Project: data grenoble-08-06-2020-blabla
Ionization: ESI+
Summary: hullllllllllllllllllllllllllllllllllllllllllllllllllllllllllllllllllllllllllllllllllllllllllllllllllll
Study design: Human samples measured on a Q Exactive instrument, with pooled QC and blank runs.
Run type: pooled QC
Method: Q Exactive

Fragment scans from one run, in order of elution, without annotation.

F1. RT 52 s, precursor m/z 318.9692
strong (>30%): 80.948 203.052
medium (5-30%): 138.906
weak (<5%): 82.945 136.048 198.914

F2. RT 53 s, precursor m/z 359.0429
strong (>30%): 359.043
medium (5-30%): 62.982 132.003 199.990 204.024 269.048 301.038
weak (<5%): 134.019 138.052 146.018 189.061 255.032 257.048 287.058

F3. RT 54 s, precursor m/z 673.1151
strong (>30%): 315.079 337.061 381.024 673.114
medium (5-30%): 62.982 132.003 199.990 204.024 255.032
weak (<5%): 175.046 203.076 269.048 279.056 323.020

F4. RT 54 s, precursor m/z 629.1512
strong (>30%): 337.061 629.150
medium (5-30%): 132.003 203.076 204.024 279.055 315.079
weak (<5%): 138.052 146.018 175.045 178.008 221.087 233.050 247.066

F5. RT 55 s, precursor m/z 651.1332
strong (>30%): 315.079 359.043 651.132
medium (5-30%): 62.982 199.990 204.024 269.048 287.058
weak (<5%): 132.003 146.018 182.042 255.032 257.047 301.037

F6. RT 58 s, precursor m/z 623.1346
strong (>30%): 287.054 331.046 623.134
medium (5-30%): 56.966 199.075 225.054 243.065 261.075 269.044 305.065
weak (<5%): 125.107 142.017 164.023 217.085

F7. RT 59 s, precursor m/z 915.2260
strong (>30%): 331.048 623.134
medium (5-30%): 56.966 199.075 225.054 243.065 269.044 287.054 305.065
weak (<5%): 125.107 164.023 217.086 261.075 349.054

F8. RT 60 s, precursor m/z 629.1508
strong (>30%): 337.061 629.151
medium (5-30%): 132.003 204.024 279.055 315.079
weak (<5%): 138.052 146.019 175.045 178.008 203.077 217.055 233.050 247.065

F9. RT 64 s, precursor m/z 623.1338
strong (>30%): 287.054 331.045 623.134
medium (5-30%): 56.965 199.075 225.054 243.065 261.075 269.044 305.065
weak (<5%): 125.107 142.017 164.023 217.085

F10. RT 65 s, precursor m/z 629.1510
strong (>30%): 337.061 629.150
medium (5-30%): 132.003 204.024 279.056 315.079
weak (<5%): 138.052 146.018 175.045 178.008 203.076 217.056 233.050 247.066

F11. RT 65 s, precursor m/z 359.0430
strong (>30%): 359.043
medium (5-30%): 62.982 132.003 199.990 204.024 269.048 287.058 301.037
weak (<5%): 138.053 146.018 226.006 255.032 257.047 315.052

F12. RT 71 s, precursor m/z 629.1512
strong (>30%): 337.061 629.151
medium (5-30%): 132.003 203.077 204.024 279.056 315.079
weak (<5%): 138.052 146.019 175.045 178.009 217.056 233.050 247.066

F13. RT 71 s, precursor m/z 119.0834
strong (>30%): 72.081 73.085
medium (5-30%): 56.058
weak (<5%): 55.055

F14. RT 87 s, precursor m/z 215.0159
strong (>30%): 72.081 215.016
weak (<5%): 63.055 82.075

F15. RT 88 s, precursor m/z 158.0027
strong (>30%): 97.008 125.002
medium (5-30%): 78.997 106.992
weak (<5%): 53.039 55.935 70.065 95.049 111.968 112.076 141.000 148.018 152.997 158.002

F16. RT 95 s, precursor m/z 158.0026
strong (>30%): 97.008 125.002
medium (5-30%): 78.997 106.992
weak (<5%): 53.039 55.935 70.066 95.049 95.086 111.968 112.076 146.961 148.018 158.002

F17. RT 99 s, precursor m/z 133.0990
strong (>30%): 87.100
medium (5-30%): 70.074 86.097
weak (<5%): 69.070

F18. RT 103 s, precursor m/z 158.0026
strong (>30%): 97.008 125.002
medium (5-30%): 78.997 106.992 112.112
weak (<5%): 53.039 55.935 95.086 111.968 112.076 129.979 140.006 146.961 158.003

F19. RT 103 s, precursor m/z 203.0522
strong (>30%): 203.052
medium (5-30%): 69.070 70.066 72.045 72.938 90.948 100.076 116.016 116.070 130.966 148.977 161.095 163.018 184.969

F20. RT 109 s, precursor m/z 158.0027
strong (>30%): 97.008 125.002
medium (5-30%): 78.998 106.992 112.112
weak (<5%): 53.039 55.935 111.968 112.076 128.950 129.979 146.961 153.956 158.002

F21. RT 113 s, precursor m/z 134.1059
strong (>30%): 86.097 88.103
medium (5-30%): 87.100 88.097
weak (<5%): 88.040 97.008 125.003 134.107

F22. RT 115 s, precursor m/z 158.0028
strong (>30%): 97.008 125.002
medium (5-30%): 78.998 106.992 112.112
weak (<5%): 53.039 55.935 56.050 111.968 112.076 128.950 141.000 146.961 158.003

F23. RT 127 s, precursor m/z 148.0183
strong (>30%): 58.066 74.023 84.045 97.008 120.045 120.055 130.029

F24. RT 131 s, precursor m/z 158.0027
strong (>30%): 97.008 125.002
medium (5-30%): 78.997 106.992
weak (<5%): 53.039 55.935 95.049 111.969 112.076 112.112 128.950 129.979 146.961 153.956

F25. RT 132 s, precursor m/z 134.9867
strong (>30%): 97.008
medium (5-30%): 55.935 72.938 78.998 125.003
weak (<5%): 60.987 79.055 89.940 90.948 93.070 106.992 107.049 108.958 125.961

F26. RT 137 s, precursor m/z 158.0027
strong (>30%): 97.008 125.002
medium (5-30%): 78.997 106.992
weak (<5%): 53.039 55.935 70.942 95.049 111.968 112.076 112.112 128.950 146.961 158.002

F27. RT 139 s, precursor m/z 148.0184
strong (>30%): 62.061 84.045 102.091 120.044 120.056 130.029 130.086

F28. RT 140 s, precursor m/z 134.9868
strong (>30%): 97.008
medium (5-30%): 55.935 72.938 78.998 107.049 125.002
weak (<5%): 60.987 79.055 90.948 99.012 106.992 107.950 108.958 125.961

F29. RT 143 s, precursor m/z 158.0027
strong (>30%): 97.008 125.002
medium (5-30%): 55.935 78.998 106.992
weak (<5%): 53.039 70.942 95.050 111.968 112.076 112.112 128.951 129.979 146.961

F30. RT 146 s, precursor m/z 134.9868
strong (>30%): 97.008
medium (5-30%): 55.935 72.938 78.997 90.948 125.002
weak (<5%): 60.987 79.055 106.992 107.049 107.086 107.950 108.958 125.961

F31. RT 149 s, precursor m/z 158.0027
strong (>30%): 97.008 125.002
medium (5-30%): 55.935 78.997 106.992
weak (<5%): 53.039 70.942 111.969 112.076 112.112 128.950 129.979 141.000 146.961

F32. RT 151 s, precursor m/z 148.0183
strong (>30%): 60.903 84.045 86.097 92.049 98.021 120.044 130.028 130.049
medium (5-30%): 61.011 70.015 88.980 137.863

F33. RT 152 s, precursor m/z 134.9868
strong (>30%): 97.008
medium (5-30%): 55.935 72.938 78.997 107.049 125.002
weak (<5%): 79.055 89.940 90.948 93.070 106.992 107.086 108.958 125.961

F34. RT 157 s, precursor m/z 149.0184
strong (>30%): 149.019
medium (5-30%): 62.982 69.034 70.920 75.027 91.058 93.070 121.028 121.066 136.142 139.029

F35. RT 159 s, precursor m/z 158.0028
strong (>30%): 97.008 125.002
medium (5-30%): 55.935 60.045 78.998 106.992
weak (<5%): 53.039 95.049 111.968 112.076 112.112 128.951 129.979 146.962

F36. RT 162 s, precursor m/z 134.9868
strong (>30%): 97.008
medium (5-30%): 55.935 78.997 106.992 125.002
weak (<5%): 60.987 72.938 79.055 90.948 93.070 107.049 107.086 107.950 125.961

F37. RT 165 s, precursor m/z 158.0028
strong (>30%): 97.008 125.002
medium (5-30%): 55.935 78.998 106.992
weak (<5%): 53.039 95.086 111.968 112.076 112.112 128.951 129.979 141.000 146.961

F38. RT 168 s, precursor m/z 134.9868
strong (>30%): 97.008
medium (5-30%): 55.935 78.998 106.992 125.002
weak (<5%): 60.987 72.938 79.055 89.940 90.948 107.049 107.086 107.951 125.961

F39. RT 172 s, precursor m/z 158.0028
strong (>30%): 97.008 125.002
medium (5-30%): 55.935 78.997 106.992 130.065 146.961
weak (<5%): 53.039 70.942 111.969 112.076 128.951 129.979 153.956

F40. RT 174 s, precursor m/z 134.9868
strong (>30%): 97.008
medium (5-30%): 55.935 72.938 78.997 90.948 125.002
weak (<5%): 60.987 79.055 106.992 107.049 107.086 107.950 108.958 125.961

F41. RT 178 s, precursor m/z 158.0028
strong (>30%): 97.008 125.002
medium (5-30%): 55.935 78.998 106.992
weak (<5%): 53.039 72.938 95.050 95.086 111.968 112.076 128.950 146.961 153.955

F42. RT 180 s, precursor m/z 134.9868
strong (>30%): 97.008
medium (5-30%): 55.935 72.938 78.997 106.992 125.003 125.961
weak (<5%): 60.987 71.930 79.055 90.948 93.070 107.049 108.958

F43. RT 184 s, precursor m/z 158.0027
strong (>30%): 97.008 125.002
medium (5-30%): 55.935 78.998 106.992 111.968 146.961
weak (<5%): 53.039 72.938 95.086 112.076 128.951 129.979 141.000

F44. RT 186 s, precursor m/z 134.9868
strong (>30%): 97.008
medium (5-30%): 55.935 72.938 78.997 90.948 125.002 125.961
weak (<5%): 60.987 93.070 106.992 107.049 107.086 107.950 108.958

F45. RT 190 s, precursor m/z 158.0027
strong (>30%): 97.008 125.002
medium (5-30%): 55.935 78.998 106.992 111.969
weak (<5%): 53.039 95.049 112.076 128.951 129.979 141.000 146.961 153.956

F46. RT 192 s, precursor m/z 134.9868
strong (>30%): 97.008
medium (5-30%): 55.935 72.938 78.998 106.992 125.003 125.961
weak (<5%): 60.987 79.055 89.940 90.948 107.049 107.951 108.958

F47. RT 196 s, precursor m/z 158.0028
strong (>30%): 97.008 125.002
medium (5-30%): 55.935 78.997 106.992 111.968 146.961
weak (<5%): 53.039 70.942 95.049 112.076 128.950 129.979 153.955

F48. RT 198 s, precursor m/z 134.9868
strong (>30%): 97.008
medium (5-30%): 55.935 72.938 78.998 90.948 106.992 125.003
weak (<5%): 60.987 71.930 79.055 107.049 107.085 108.958 125.961

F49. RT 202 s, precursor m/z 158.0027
strong (>30%): 97.008 125.002
medium (5-30%): 55.935 78.998 106.992 111.968 128.951 146.961
weak (<5%): 53.039 70.942 95.049 112.076 129.978 153.956

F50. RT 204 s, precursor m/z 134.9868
strong (>30%): 97.008
medium (5-30%): 55.935 72.938 78.998 90.948 125.002 125.961
weak (<5%): 60.987 79.055 89.940 106.992 107.049 107.086 108.958

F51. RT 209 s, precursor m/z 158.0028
strong (>30%): 97.008 125.002
medium (5-30%): 55.935 78.998 106.992 111.968 146.961
weak (<5%): 53.039 70.942 95.049 112.076 128.950 129.979 153.956

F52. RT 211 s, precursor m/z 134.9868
strong (>30%): 97.008
medium (5-30%): 55.935 72.938 78.998 90.948 106.992 125.003 125.961
weak (<5%): 60.987 71.930 79.055 107.049 107.951 108.959

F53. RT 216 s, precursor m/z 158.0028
strong (>30%): 97.008 125.002
medium (5-30%): 53.039 55.935 78.998 106.992 128.951 129.979 146.961
weak (<5%): 70.942 95.049 111.968 112.076 153.955

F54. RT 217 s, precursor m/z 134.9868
strong (>30%): 97.008 125.002
medium (5-30%): 55.935 72.938 78.997 90.948 106.992 125.961
weak (<5%): 60.987 71.930 79.055 107.049 107.950 108.958

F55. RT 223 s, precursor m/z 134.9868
strong (>30%): 97.008
medium (5-30%): 55.935 72.938 78.998 90.948 106.992 125.002 125.961
weak (<5%): 60.987 79.055 107.050 107.086 107.951 108.958

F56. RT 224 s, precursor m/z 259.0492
strong (>30%): 126.012 144.022 259.049
medium (5-30%): 74.024 99.001 116.028 125.004 146.027
weak (<5%): 57.070 71.991 93.037 140.999 156.022 208.079

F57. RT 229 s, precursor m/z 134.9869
strong (>30%): 97.008
medium (5-30%): 55.935 72.938 78.998 106.992 125.003
weak (<5%): 60.987 71.930 79.055 90.948 107.049 107.951 108.958 125.961

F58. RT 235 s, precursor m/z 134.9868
strong (>30%): 97.008
medium (5-30%): 55.935 72.938 78.998 90.948 125.002 125.961
weak (<5%): 60.987 79.055 89.940 106.992 107.049 107.951 108.958

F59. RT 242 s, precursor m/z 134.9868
strong (>30%): 97.008
medium (5-30%): 55.935 72.938 78.997 90.948 106.992 125.002 125.961
weak (<5%): 60.987 71.930 79.055 107.049 107.951 108.958

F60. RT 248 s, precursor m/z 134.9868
strong (>30%): 97.008
medium (5-30%): 55.935 72.938 78.998 90.948 106.992 125.002 125.961
weak (<5%): 60.987 79.055 89.940 107.049 107.950 108.958

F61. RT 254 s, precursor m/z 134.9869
strong (>30%): 97.008 125.002
medium (5-30%): 55.935 72.938 78.998 90.948 125.961
weak (<5%): 60.987 71.930 79.055 106.992 107.049 107.951 108.958

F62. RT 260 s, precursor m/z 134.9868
strong (>30%): 97.008
medium (5-30%): 55.935 72.938 78.998 90.948 125.002 125.961
weak (<5%): 60.987 79.055 106.992 107.049 107.086 107.950 108.959

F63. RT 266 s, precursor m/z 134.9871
strong (>30%): 97.008
medium (5-30%): 55.935 72.938 78.998 90.948 125.003 125.961
weak (<5%): 60.987 79.055 89.940 106.992 107.050 107.951 108.959

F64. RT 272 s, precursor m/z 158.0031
strong (>30%): 97.008 125.003
medium (5-30%): 78.998 106.992
weak (<5%): 55.935 72.938 91.044 112.076 128.951 146.961 148.018 153.956 158.002

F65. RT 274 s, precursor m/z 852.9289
strong (>30%): 835.902
medium (5-30%): 400.999 474.999 554.892 602.913
weak (<5%): 70.066 88.076 170.023 343.942 405.943 431.010 449.021 497.833 515.843

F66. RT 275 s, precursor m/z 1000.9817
strong (>30%): 835.903
medium (5-30%): 120.081 400.999 475.000 554.890 602.911 1000.982
weak (<5%): 70.066 88.076 405.942 431.013 449.021 497.832 515.847

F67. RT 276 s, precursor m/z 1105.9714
strong (>30%): 140.016 182.027 271.074
medium (5-30%): 166.032 208.043 835.901 1105.972
weak (<5%): 96.045 149.006 225.069 254.049 401.000 474.999 602.912

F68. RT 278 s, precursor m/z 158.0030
strong (>30%): 97.008 125.003
medium (5-30%): 78.998 106.992 112.112
weak (<5%): 55.935 95.086 112.076 128.951 130.065 146.961 148.019 153.956 158.003

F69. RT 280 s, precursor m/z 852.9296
strong (>30%): 835.902
medium (5-30%): 70.066 401.000 602.911
weak (<5%): 88.076 170.023 328.917 405.938 457.801 474.997 497.833 515.843 554.891 620.922

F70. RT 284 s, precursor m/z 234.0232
strong (>30%): 110.060 152.071
medium (5-30%): 154.076 234.022
weak (<5%): 85.029 86.032 87.034 92.050 108.045 111.045 111.064 112.066 153.074 198.076

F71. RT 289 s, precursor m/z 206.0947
strong (>30%): 147.064 189.074
medium (5-30%): 119.069 145.084 146.060 160.095
weak (<5%): 118.066 118.074 131.069 133.084 144.077 161.080 171.063 188.071

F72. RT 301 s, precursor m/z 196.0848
strong (>30%): 138.066 139.070
medium (5-30%): 110.072 111.075
weak (<5%): 69.045 70.049 111.068 113.964

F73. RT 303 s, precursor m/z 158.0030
strong (>30%): 97.008 125.003
medium (5-30%): 78.998 106.992 148.019
weak (<5%): 55.935 95.086 112.112 120.024 128.951 130.008 130.066 146.961 158.003

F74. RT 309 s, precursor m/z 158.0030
strong (>30%): 97.008 125.003
medium (5-30%): 78.998 106.992 148.018
weak (<5%): 55.935 69.071 97.065 112.112 120.024 130.008 146.961 152.998 158.003

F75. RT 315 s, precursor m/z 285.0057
strong (>30%): 117.058 225.968 267.979
medium (5-30%): 85.029 143.073 145.052 158.084 239.000 285.005
weak (<5%): 86.032 95.086 131.073 131.974 197.973

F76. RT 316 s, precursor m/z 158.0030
strong (>30%): 97.008 125.003
medium (5-30%): 78.998 106.992 148.019
weak (<5%): 55.935 112.112 120.024 128.951 130.008 130.065 141.091 146.961 158.003

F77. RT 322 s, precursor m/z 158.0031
strong (>30%): 97.008 125.003
medium (5-30%): 78.998 106.992 148.018
weak (<5%): 55.935 86.097 112.076 112.112 120.024 128.951 130.008 146.961 158.003

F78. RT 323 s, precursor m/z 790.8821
strong (>30%): 317.962 361.952 790.880
medium (5-30%): 55.019 467.822 497.833 515.843 533.854 541.723 602.910 646.802 688.849 748.834 772.870

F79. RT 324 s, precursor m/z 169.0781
strong (>30%): 87.092
medium (5-30%): 128.951 146.961 149.066 169.077
weak (<5%): 70.066 81.071 88.095 88.969 95.086 109.065 123.081 123.117 146.030

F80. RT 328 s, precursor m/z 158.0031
strong (>30%): 97.008 125.003
medium (5-30%): 78.998 106.992 148.018
weak (<5%): 55.935 112.112 120.024 128.951 130.008 130.065 146.961 158.003

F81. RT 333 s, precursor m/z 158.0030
strong (>30%): 97.008 125.003
medium (5-30%): 78.998 106.992 148.018
weak (<5%): 55.935 60.987 112.112 120.024 130.008 130.065 158.003

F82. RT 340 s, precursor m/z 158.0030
strong (>30%): 97.008 125.003
medium (5-30%): 78.998 106.992 148.018
weak (<5%): 55.935 112.076 112.112 120.024 130.008 130.065 158.003

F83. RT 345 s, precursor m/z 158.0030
strong (>30%): 97.008 125.003
medium (5-30%): 78.998 106.992 148.018
weak (<5%): 55.935 112.076 112.112 120.024 130.008 130.065 158.003

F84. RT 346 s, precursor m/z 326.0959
strong (>30%): 207.092 283.053 326.095
medium (5-30%): 85.029 195.092 221.107 235.087 250.133 278.129 291.116
weak (<5%): 56.050 183.101 198.037 298.101

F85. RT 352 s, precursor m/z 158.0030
strong (>30%): 97.008 125.003
medium (5-30%): 78.998 106.992 148.018
weak (<5%): 55.935 60.987 112.076 112.112 120.024 130.008 130.065 146.961 158.003

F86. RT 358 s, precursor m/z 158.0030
strong (>30%): 97.008 125.003
medium (5-30%): 78.998 106.992 148.019
weak (<5%): 55.935 112.076 112.112 120.024 130.008 146.961 158.003

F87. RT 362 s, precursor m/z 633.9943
strong (>30%): 72.082 633.994
medium (5-30%): 58.066
weak (<5%): 57.034 306.150 362.176

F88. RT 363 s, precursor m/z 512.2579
strong (>30%): 203.067 512.258
medium (5-30%): 183.060
weak (<5%): 96.953 201.051 308.183

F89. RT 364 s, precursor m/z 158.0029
strong (>30%): 97.008 125.003
medium (5-30%): 78.998 106.992 148.018
weak (<5%): 55.935 60.988 112.112 120.024 130.008 146.961 158.003

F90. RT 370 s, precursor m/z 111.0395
strong (>30%): 88.005 97.010
medium (5-30%): 83.061 87.005 99.013 106.015
weak (<5%): 56.965 68.050 77.999 79.000 89.003 96.010 98.007 100.012

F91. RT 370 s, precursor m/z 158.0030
strong (>30%): 97.008 125.003
medium (5-30%): 78.998 106.992 148.019
weak (<5%): 55.935 60.987 112.076 112.112 120.024 130.008 146.961 158.003
